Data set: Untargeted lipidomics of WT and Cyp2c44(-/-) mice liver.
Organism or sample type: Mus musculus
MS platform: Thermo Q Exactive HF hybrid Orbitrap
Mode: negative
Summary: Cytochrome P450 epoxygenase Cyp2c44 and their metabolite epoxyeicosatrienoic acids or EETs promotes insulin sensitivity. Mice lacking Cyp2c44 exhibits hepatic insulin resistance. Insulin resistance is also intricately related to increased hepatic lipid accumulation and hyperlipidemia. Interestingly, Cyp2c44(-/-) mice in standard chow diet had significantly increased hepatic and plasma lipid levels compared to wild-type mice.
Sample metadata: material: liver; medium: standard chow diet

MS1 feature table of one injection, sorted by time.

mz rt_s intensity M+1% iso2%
685.864 79 4.5e5 47 -
727.845 79 4.3e5 53 -
630.878 79 4.3e5 - -
761.840 79 4.2e5 47 -
826.855 79 4.1e5 - -
800.804 79 4.1e5 - -
693.852 79 4.0e5 37 -
263.097 79 4.0e5 - -
772.802 79 3.8e5 - -
986.795 79 3.7e5 - -
795.832 79 3.7e5 62 -
753.852 79 3.7e5 - -
570.837 79 3.5e5 - -
502.850 79 3.5e5 - -
659.857 79 3.4e5 - -
821.841 79 3.3e5 - -
787.847 79 3.2e5 - -
868.834 79 3.2e5 - -
680.849 79 3.1e5 43 -
840.789 79 3.1e5 - -
706.853 79 3.1e5 - -
814.780 79 3.0e5 - -
1064.812 79 2.9e5 - -
1080.784 79 2.8e5 - -
463.945 79 2.8e5 - -
1028.772 79 2.8e5 - -
298.888 79 2.8e5 - -
300.964 79 2.7e5 - -
902.829 79 2.7e5 - -
829.826 79 2.7e5 61 -
434.862 79 2.7e5 - -
894.842 79 2.7e5 - -
748.837 79 2.6e5 54 -
908.776 79 2.4e5 - -
720.790 79 2.3e5 - -
897.815 79 2.3e5 - -
652.801 79 2.1e5 - -
889.829 79 2.1e5 - -
607.011 79 2.1e5 - -
931.806 79 2.1e5 - -
767.357 79 2.0e5 - -
882.767 79 2.0e5 - -
788.778 79 1.9e5 - -
584.813 79 1.9e5 - -
803.820 79 1.9e5 - -
936.823 79 1.8e5 - -
871.807 79 1.8e5 - -
667.845 79 1.7e5 - -
970.817 79 1.7e5 - -
1070.756 79 1.7e5 - -
598.853 79 1.6e5 - -
266.933 79 1.6e5 - -
923.821 79 1.6e5 - -
722.830 79 1.6e5 - -
790.775 79 1.6e5 - -
542.830 79 1.6e5 - -
733.362 79 1.6e5 - -
701.839 79 1.5e5 - -
699.370 79 1.5e5 - -
516.827 79 1.5e5 - -
474.842 79 1.4e5 - -
259.982 79 1.3e5 - -
612.815 79 1.3e5 - -
950.755 79 1.3e5 - -
680.803 79 1.3e5 - -
586.811 79 1.2e5 - -
594.843 80 1.4e6 - -
526.856 80 1.3e6 - -
458.868 80 1.1e6 - -
390.881 80 9.6e5 - -
798.806 80 9.4e5 - -
688.834 80 8.3e5 28 -
552.859 80 7.2e5 - -
484.871 80 6.8e5 - -
766.854 80 5.6e5 - -
416.884 80 5.4e5 - -
664.827 80 5.3e5 - -
996.824 80 5.2e5 - -
296.891 80 5.0e5 - -
934.781 80 5.0e5 - -
500.854 80 4.7e5 - -
636.827 80 4.5e5 - -
432.866 80 4.4e5 - -
651.871 80 3.9e5 53 -
364.878 80 3.8e5 - -
774.842 80 3.4e5 - -
960.785 80 3.1e5 - -
617.876 80 3.1e5 - -
366.875 80 2.9e5 - -
327.970 80 2.9e5 - -
706.815 80 2.9e5 - -
638.824 80 2.9e5 - -
863.821 80 2.8e5 - -
746.792 80 2.8e5 - -
324.891 80 2.7e5 - -
855.834 80 2.6e5 - -
769.826 80 2.5e5 - -
1002.767 80 2.5e5 - -
395.958 80 2.4e5 - -
539.024 80 2.3e5 - -
610.816 80 2.3e5 - -
774.800 80 2.1e5 - -
531.933 80 2.1e5 - -
625.864 80 2.0e5 - -
542.957 80 2.0e5 - -
448.840 80 1.8e5 - -
315.551 80 1.8e5 - -
469.914 80 1.7e5 - -
247.987 80 1.6e5 - -
667.907 80 1.5e5 - -
654.798 80 1.5e5 - -
668.843 80 1.3e5 - -
674.998 80 1.2e5 - -
230.900 80 1.1e5 - -
267.074 81 1.4e6 13 -
292.988 81 9.4e5 - -
322.894 81 6.7e5 - -
460.866 81 5.3e5 - -
528.853 81 5.3e5 - -
335.062 81 5.3e5 - -
406.982 81 4.9e5 - -
474.969 81 4.3e5 - -
403.049 81 3.5e5 - -
287.001 81 3.3e5 - -
348.897 81 3.3e5 - -
308.984 81 3.2e5 - -
428.963 81 3.1e5 - -
392.878 81 3.1e5 - -
254.906 81 2.8e5 - -
333.939 81 2.7e5 - -
564.937 81 2.6e5 - -
225.062 81 2.6e5 - -
401.926 81 2.5e5 - -
496.950 81 2.4e5 - -
678.805 81 2.3e5 - -
471.036 81 2.3e5 - -
237.038 81 2.3e5 - -
632.924 81 2.3e5 - -
338.994 81 2.2e5 - -
295.081 81 2.1e5 - -
281.109 81 2.0e5 - -
260.977 81 2.0e5 - -
228.903 81 1.9e5 - -
700.912 81 1.8e5 - -
518.824 81 1.8e5 - -
265.951 81 1.8e5 - -
289.068 81 1.7e5 - -
610.943 81 1.6e5 - -
376.971 81 1.5e5 - -
856.765 81 1.4e5 - -
722.788 81 1.3e5 - -
232.059 81 1.2e5 - -
554.857 81 1.1e5 - -
203.019 82 1.1e6 - -
219.014 82 5.1e5 - -
312.096 82 4.6e5 - -
360.976 82 4.3e5 - -
243.062 82 2.4e5 - -
444.958 82 1.3e5 - -
280.909 82 1.3e5 - -
200.120 84 1.2e5 - -
263.114 87 7.8e5 - -
263.077 87 2.9e5 - -
261.062 87 2.3e5 - -
333.120 88 1.3e6 - -
217.108 88 1.1e6 - -
243.088 88 9.3e5 - -
331.105 88 7.4e5 - -
337.070 88 7.4e5 - -
371.097 88 7.2e5 - -
271.083 88 6.9e5 - -
212.980 88 6.6e5 - -
247.083 88 6.4e5 - -
289.093 88 6.1e5 - -
291.109 88 5.5e5 - -
259.082 88 5.1e5 - -
287.078 88 4.6e5 - -
321.120 88 4.4e5 - -
361.116 88 4.1e5 - -
275.077 88 4.1e5 - -
226.995 88 3.0e5 - -
405.142 88 3.0e5 - -
231.051 88 2.6e5 - -
245.067 88 2.5e5 - -
359.100 88 2.3e5 - -
329.125 89 1.5e6 - -
389.147 89 1.4e6 18 -
375.131 89 1.4e6 - -
305.125 89 1.2e6 - -
245.103 89 1.2e6 - -
445.172 89 1.1e6 - -
345.120 89 1.1e6 - -
285.099 89 1.1e6 - -
255.088 89 1.1e6 - -
253.108 89 1.0e6 - -
305.161 89 1.0e6 - -
357.120 89 9.4e5 - -
275.150 89 9.0e5 - -
431.157 89 8.9e5 - -
301.094 89 8.9e5 - -
